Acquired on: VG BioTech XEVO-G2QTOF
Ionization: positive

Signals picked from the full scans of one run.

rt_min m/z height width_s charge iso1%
0.19 182.987 6.3e2 1 - -
0.25 186.956 9.6e2 3 - -
0.28 159.966 4.7e2 2 - -
0.29 118.942 5.8e2 4 - -
0.31 113.964 5.7e2 8 - -
0.42 118.942 4.7e2 3 - -
0.51 113.964 5.3e2 1 - -
0.53 113.961 4.7e2 1 - -
0.56 182.983 5.1e2 3 - -
0.61 113.964 4.7e2 9 - -
0.62 130.966 1.2e3 13 - -
0.65 182.984 4.6e2 3 - -
0.66 186.959 8.3e2 1 - -
0.66 143.960 4.9e2 2 - -
0.68 128.951 6.7e2 12 - -
0.71 183.961 5.0e2 0 - -
0.72 450.900 5.4e2 0 - -
0.72 413.872 5.3e2 1 - -
0.72 584.893 4.6e2 1 - -
0.73 413.868 5.6e2 2 1 45
0.73 644.886 6.0e2 1 - -
0.73 287.959 5.1e2 1 - -
0.73 186.955 5.1e2 1 - -
0.73 314.955 8.6e2 2 - -
0.73 87.993 9.3e2 1 - -
0.73 356.933 5.8e2 1 - -
0.74 582.890 8.3e2 1 - -
0.74 106.004 6.1e2 2 - -
0.74 243.007 5.8e2 1 - -
0.74 186.962 6.2e2 1 - -
0.74 158.011 6.2e2 2 - -
0.74 298.936 4.5e2 1 - -
0.74 314.952 8.2e2 1 - -
0.74 585.894 7.4e2 1 - -
0.74 204.965 5.3e2 1 - -
0.74 499.914 5.3e2 1 - -
0.74 116.985 1.4e3 4 - -
0.74 240.952 7.2e2 3 - -
0.74 316.953 6.4e2 4 - -
0.74 74.032 4.9e2 1 - -
0.75 526.905 1.6e3 2 - -
0.75 298.943 6.9e2 3 - -
0.75 242.953 4.7e2 2 - -
0.75 469.915 4.6e2 2 - -
0.75 610.899 1.0e3 1 - -
0.75 697.880 4.9e2 2 - -
0.75 337.968 4.9e2 2 - -
0.75 452.902 1.2e3 4 - -
0.75 185.962 1.1e3 4 - -
0.75 315.955 4.6e2 2 - -
0.75 94.045 1.1e3 5 - -
0.75 527.902 8.1e2 2 - -
0.75 528.901 7.3e2 4 - -
0.75 413.928 8.4e2 1 - -
0.75 158.013 6.4e2 3 - -
0.75 983.808 4.5e2 1 - -
0.76 271.948 9.8e2 4 - -
0.76 525.905 1.5e3 2 - -
0.76 204.969 1.3e3 3 - -
0.76 356.933 8.7e2 2 - -
0.76 753.856 5.3e2 1 - -
0.76 423.959 4.9e2 1 - -
0.76 812.848 4.8e2 2 2 63
0.76 496.909 1.3e3 4 - -
0.76 584.895 1.3e3 3 1 60
0.76 583.896 1.2e3 4 - -
0.76 497.910 1.1e3 4 - -
0.76 107.001 1.1e3 4 - -
0.76 243.001 1.0e3 3 - -
0.76 451.904 8.0e2 4 - -
0.76 755.861 7.9e2 2 - -
0.76 698.875 6.1e2 2 - -
0.76 854.842 5.6e2 1 1 85
0.76 498.909 1.6e3 3 - -
0.76 582.895 1.3e3 4 - -
0.76 88.990 1.3e3 4 - -
0.76 220.982 1.3e3 3 - -
0.76 613.883 8.9e2 1 - -
0.76 470.914 7.7e2 3 - -
0.76 160.992 6.0e2 1 - -
0.76 454.898 5.4e2 2 - -
0.76 242.950 5.1e2 2 - -
0.76 699.872 4.9e2 2 - -
0.76 450.903 1.6e3 4 - -
0.76 386.926 1.4e3 4 - -
0.76 354.934 1.3e3 4 - -
0.76 228.968 1.1e3 1 - -
0.76 106.004 6.8e2 2 - -
0.76 726.867 5.3e2 3 - -
0.76 266.021 5.0e2 1 - -
0.77 219.985 1.3e3 4 - -
0.77 314.953 1.2e3 2 - -
0.77 265.016 1.2e3 3 - -
0.77 423.952 7.3e2 1 - -
0.77 840.847 5.6e2 1 - -
0.77 813.853 5.2e2 2 - -
0.77 526.899 1.4e3 1 - -
0.77 227.985 1.0e3 4 - -
0.77 288.957 9.7e2 4 - -
0.77 243.998 8.9e2 4 - -
0.77 453.904 6.1e2 3 - -
0.77 611.891 1.4e3 3 - -
0.77 754.865 9.0e2 3 - -
0.77 869.840 8.7e2 2 1 85
0.77 614.887 6.9e2 4 - -
0.77 315.954 5.4e2 2 - -
0.77 983.824 4.9e2 3 - -
0.77 296.943 1.5e3 4 - -
0.77 87.993 1.3e3 3 - -
0.77 66.019 7.6e2 3 - -
0.77 868.844 7.0e2 3 - -
0.77 469.920 5.0e2 1 - -
0.77 610.889 1.3e3 3 - -
0.77 82.537 1.2e3 4 - -
0.77 298.941 9.6e2 2 - -
0.77 644.877 7.0e2 1 1 51
0.77 527.911 6.4e2 1 - -
0.77 499.918 5.6e2 1 - -
0.77 414.921 4.9e2 3 - -
0.77 240.959 4.6e2 1 - -
0.78 583.887 7.1e2 1 - -
0.78 355.933 6.6e2 3 - -
0.78 468.913 6.3e2 2 - -
0.78 499.907 5.2e2 1 - -
0.78 186.956 4.7e2 2 - -
0.78 925.830 4.6e2 2 - -
0.78 70.980 4.5e2 1 - -
0.78 525.907 1.2e3 1 - -
0.78 82.014 1.1e3 4 - -
0.78 413.924 7.9e2 2 - -
0.78 287.960 6.9e2 3 - -
0.78 698.375 4.8e2 1 - -
0.78 157.017 6.1e2 1 - -
0.78 727.871 4.8e2 3 - -
0.78 355.941 5.3e2 2 - -
0.79 411.918 9.7e2 1 - -
0.79 228.968 9.5e2 1 - -
0.79 240.953 7.3e2 1 - -
0.79 584.881 5.3e2 1 - -
0.79 234.181 1.0e3 1 1 18
0.79 355.929 4.7e2 1 - -
0.79 189.171 5.0e2 1 - -
0.80 352.885 1.3e3 1 1 22
0.80 129.138 5.2e2 2 - -
0.80 145.169 4.7e2 2 - -
0.80 434.847 1.5e3 1 1 32
0.80 604.789 5.4e2 0 - -
0.80 602.772 1.1e3 1 - -
0.80 324.855 5.1e2 1 - -
0.80 436.873 4.5e2 1 - -
0.80 324.864 1.3e3 1 - -
0.80 686.731 5.7e2 1 - -
0.80 604.770 5.4e2 1 - -
0.80 572.749 1.4e3 1 - -
0.80 323.864 9.9e2 1 - -
0.81 740.675 9.4e2 1 1 19
0.81 574.745 8.8e2 1 - -
0.81 740.664 7.2e2 1 - -
0.81 910.591 5.1e2 1 - -
0.81 994.556 4.5e2 1 - -
0.81 462.763 7.0e2 1 - -
0.81 826.641 5.5e2 1 - -
0.81 189.159 6.7e2 3 - -
0.82 546.729 1.2e3 2 - -
0.82 210.882 7.2e2 2 - -
0.82 459.772 6.6e2 1 - -
0.82 1132.456 6.1e2 1 - -
0.82 628.692 1.5e3 1 - -
0.82 962.527 8.9e2 1 1 76
0.82 1048.495 6.9e2 1 1 41
0.82 962.563 5.9e2 1 - -
0.82 543.720 4.9e2 1 - -
0.82 710.656 1.5e3 1 1 11
0.82 878.573 1.2e3 1 1 15
0.82 794.612 8.1e2 1 1 21
0.82 1300.391 4.8e2 1 1 45
0.82 964.538 1.1e3 1 - -
0.82 794.621 1.1e3 1 1 15
0.82 966.518 5.4e2 1 - -
0.82 294.844 1.4e3 2 - -
0.82 462.769 9.9e2 1 - -
0.82 1136.435 5.8e2 1 - -
0.82 970.489 4.5e2 1 1 51
0.83 634.649 1.4e3 1 - -
0.83 968.500 1.1e3 1 - -
0.83 800.569 8.4e2 1 - -
0.83 376.810 6.8e2 2 - -
0.83 1050.480 6.5e2 1 - -
0.83 1222.374 6.0e2 1 - -
0.83 1046.510 5.8e2 1 - -
0.83 965.524 5.2e2 1 - -
0.83 884.544 8.0e2 1 - -
0.83 886.533 7.8e2 1 - -
0.83 962.542 6.9e2 1 - -
0.83 1136.420 4.6e2 1 1 54
0.83 716.613 1.4e3 1 - -
0.83 550.688 9.1e2 1 - -
0.83 466.724 9.1e2 1 - -
0.83 802.569 8.3e2 1 - -
0.83 1052.457 5.7e2 1 1 54
0.83 1138.414 5.5e2 1 1 37
0.83 884.528 7.6e2 1 - -
0.83 718.611 1.3e3 1 - -
0.83 349.886 9.9e2 1 - -
0.84 548.689 1.5e3 1 - -
0.84 298.803 1.2e3 1 - -
0.84 517.807 5.9e2 1 - -
0.84 448.741 5.8e2 1 - -
0.84 601.769 5.8e2 1 - -
0.84 292.935 5.5e2 1 - -
0.84 499.800 5.0e2 1 - -
0.84 306.951 7.7e2 1 - -
0.84 236.080 1.6e3 2 1 11
0.84 265.923 9.7e2 1 - -
0.84 331.874 9.6e2 1 - -
0.84 280.819 9.5e2 1 - -
0.84 282.818 6.9e2 1 - -
0.84 298.800 6.8e2 1 - -
0.84 390.910 9.3e2 1 - -
0.84 183.959 8.0e2 1 - -
0.84 298.809 6.8e2 1 - -
0.84 165.967 6.6e2 1 - -
0.84 465.040 4.8e2 1 - -
0.84 249.914 6.5e2 1 - -
0.85 114.893 7.1e2 1 - -
0.85 211.083 6.9e2 1 - -
0.85 195.978 6.1e2 1 - -
0.85 112.895 1.2e3 1 - -
0.85 421.787 1.1e3 1 - -
0.85 223.976 9.2e2 1 - -
0.85 175.119 1.3e3 1 - -
0.85 383.835 1.2e3 1 - -
0.85 198.124 1.0e3 1 - -
0.85 386.721 8.8e2 1 - -
0.85 261.927 8.8e2 2 - -
0.85 222.029 8.4e2 1 - -
0.86 348.767 1.5e3 1 - -
0.86 383.079 1.4e3 1 1 11
0.86 167.022 1.2e3 1 - -
0.86 142.085 8.5e2 2 - -
0.86 350.762 7.2e2 1 - -
0.86 484.687 6.4e2 1 - -
0.86 171.015 5.9e2 1 - -
0.86 310.811 1.5e3 1 - -
0.86 279.048 1.2e3 3 - -
0.86 304.152 1.1e3 1 - -
0.86 106.050 9.5e2 2 - -
0.86 105.110 8.2e2 2 - -
0.86 286.137 5.8e2 1 - -
0.86 206.101 5.1e2 2 - -
0.86 249.042 5.1e2 2 - -
0.86 348.771 7.9e2 1 - -
0.86 231.136 6.2e2 1 - -
0.86 88.039 6.1e2 2 - -
0.86 74.024 5.6e2 1 - -
0.86 312.807 5.3e2 1 - -
0.86 304.149 1.3e3 1 - -
0.86 309.057 1.1e3 2 - -
0.86 133.061 7.8e2 1 - -
0.87 186.016 1.3e3 3 - -
0.87 176.886 6.1e2 2 - -
0.87 127.040 5.3e2 0 - -
0.87 516.998 4.9e2 2 - -
0.87 557.115 6.0e2 1 - -
0.87 214.056 4.8e2 1 - -
0.87 120.065 1.5e3 2 1 7
0.87 116.034 1.1e3 2 - -
0.87 231.133 6.8e2 1 - -
0.87 181.070 9.1e2 2 1 14
0.87 258.146 7.1e2 2 - -
0.88 115.086 8.8e2 2 - -
0.88 98.060 6.4e2 2 - -
0.88 81.033 6.4e2 2 - -
0.88 258.109 1.2e3 2 - -
0.88 134.081 1.0e3 3 1 11
0.88 298.992 5.3e2 3 - -
0.88 223.971 9.2e2 1 - -
0.88 394.979 9.7e2 2 1 16
0.89 357.026 1.6e3 3 - -
0.89 222.020 6.4e2 2 - -
0.89 394.983 6.4e2 1 - -
0.89 176.088 6.0e2 2 - -
0.89 176.102 9.2e2 1 - -
0.90 722.243 5.2e2 1 - -
0.90 285.016 5.7e2 1 - -
0.90 543.136 5.8e2 1 1 23
0.90 249.037 1.4e3 3 - -
0.90 162.113 7.5e2 1 - -
0.91 383.091 9.2e2 1 - -
0.91 564.203 5.8e2 1 - -
0.91 98.984 7.3e2 6 - -
0.91 157.047 5.2e2 1 - -
0.92 184.070 5.5e2 1 - -
0.92 351.067 5.4e2 1 - -
0.92 302.027 1.3e3 1 - -
0.92 462.182 5.6e2 2 - -
0.92 161.093 8.7e2 2 - -
0.92 448.166 5.7e2 1 - -
0.93 166.087 8.8e2 2 - -
0.93 70.065 6.2e2 3 - -
0.93 837.129 4.7e2 1 - -
0.93 476.161 1.4e3 2 - -
0.93 176.089 4.8e2 1 - -
0.93 545.138 5.6e2 1 - -
0.93 264.070 5.1e2 2 - -
0.93 337.099 4.7e2 1 - -
0.93 153.076 9.2e2 3 - -
0.93 455.111 6.4e2 1 - -
0.93 294.000 5.0e2 2 - -
0.93 135.064 4.6e2 1 - -
0.94 111.044 1.4e3 3 1 10
0.94 458.186 1.2e3 1 1 18
0.94 157.049 1.5e3 4 - -
0.94 738.147 1.0e3 1 1 38
0.94 541.143 7.2e2 3 - -
0.94 205.087 5.4e2 1 - -
0.94 448.165 4.9e2 0 - -
0.94 186.076 1.2e3 2 - -
0.94 545.132 7.9e2 1 - -
0.94 166.084 5.5e2 1 - -
0.94 307.083 5.3e2 1 - -
0.94 900.205 4.8e2 1 1 41
0.94 109.028 1.4e3 3 - -
0.94 652.232 1.1e3 2 - -
0.94 95.049 5.3e2 3 - -
0.94 414.046 5.3e2 1 - -
0.94 285.120 4.6e2 1 - -
0.94 139.039 1.4e3 3 - -
0.94 187.108 1.3e3 3 - -
0.94 465.195 7.7e2 1 - -
0.94 272.113 6.5e2 2 - -
0.94 487.166 5.7e2 2 - -
0.94 87.044 5.0e2 2 - -
0.94 441.099 4.7e2 1 - -
0.94 287.089 4.7e2 1 - -
0.95 115.039 1.4e3 4 - -
0.95 363.068 8.1e2 2 - -
0.95 354.108 6.5e2 1 - -
0.95 361.134 5.2e2 1 - -
0.95 133.055 4.9e2 0 - -
0.95 269.149 1.1e3 3 1 22
0.95 705.187 8.2e2 2 1 35
0.95 112.076 5.7e2 2 - -
0.95 176.094 5.5e2 1 - -
0.95 525.667 5.5e2 2 2 47
0.95 217.117 5.1e2 2 - -
0.95 162.112 5.0e2 3 - -
0.95 146.090 6.5e2 3 - -
0.95 137.080 5.2e2 3 - -
0.95 525.121 5.0e2 2 - -
0.95 696.226 4.6e2 3 - -
0.95 190.116 4.6e2 1 - -
0.95 147.065 1.1e3 2 - -
0.95 545.140 6.7e2 1 - -
0.95 69.034 1.6e3 3 - -
0.95 99.044 1.4e3 3 - -
0.95 188.130 7.4e2 1 - -
0.95 279.047 6.0e2 4 - -
0.95 133.049 5.4e2 4 - -
0.95 523.187 5.3e2 3 - -
0.95 101.059 9.1e2 3 - -
0.95 204.124 7.7e2 3 - -
0.95 146.052 4.6e2 2 - -
0.96 206.102 1.5e3 3 - -
0.96 289.092 1.4e3 3 - -
0.96 247.065 1.2e3 1 - -
0.96 465.208 1.2e3 3 - -
0.96 326.116 9.2e2 3 - -
0.96 186.074 8.5e2 2 - -
0.96 128.107 5.7e2 3 - -
0.96 168.066 5.6e2 3 - -
0.96 128.044 5.6e2 1 - -
0.96 166.083 4.8e2 1 - -
0.96 256.082 1.4e3 2 - -
0.96 344.123 7.6e2 1 - -
0.96 271.083 7.1e2 1 - -
0.96 516.189 5.9e2 2 1 28
0.96 174.114 5.5e2 2 - -
0.96 128.037 5.5e2 1 - -
0.96 133.141 1.2e3 3 - -
0.96 738.154 1.2e3 2 - -
0.96 182.081 1.0e3 4 - -
0.96 199.063 1.0e3 3 - -
0.96 146.117 9.9e2 3 - -
0.96 200.165 7.1e2 1 - -
0.96 205.119 6.6e2 2 - -
0.96 299.133 5.6e2 2 - -
0.96 217.120 4.7e2 1 - -
0.96 558.089 1.2e3 3 - -
0.96 188.127 8.0e2 3 - -
0.96 117.055 7.3e2 3 - -
0.96 496.203 7.0e2 1 - -
0.96 323.075 5.8e2 2 - -
0.96 505.168 5.0e2 1 - -
0.96 148.097 4.7e2 2 - -
0.96 351.068 1.1e3 4 - -
0.96 154.086 8.6e2 3 - -
0.96 199.067 6.1e2 1 - -
0.96 279.053 5.3e2 2 - -
0.96 253.072 4.7e2 1 - -
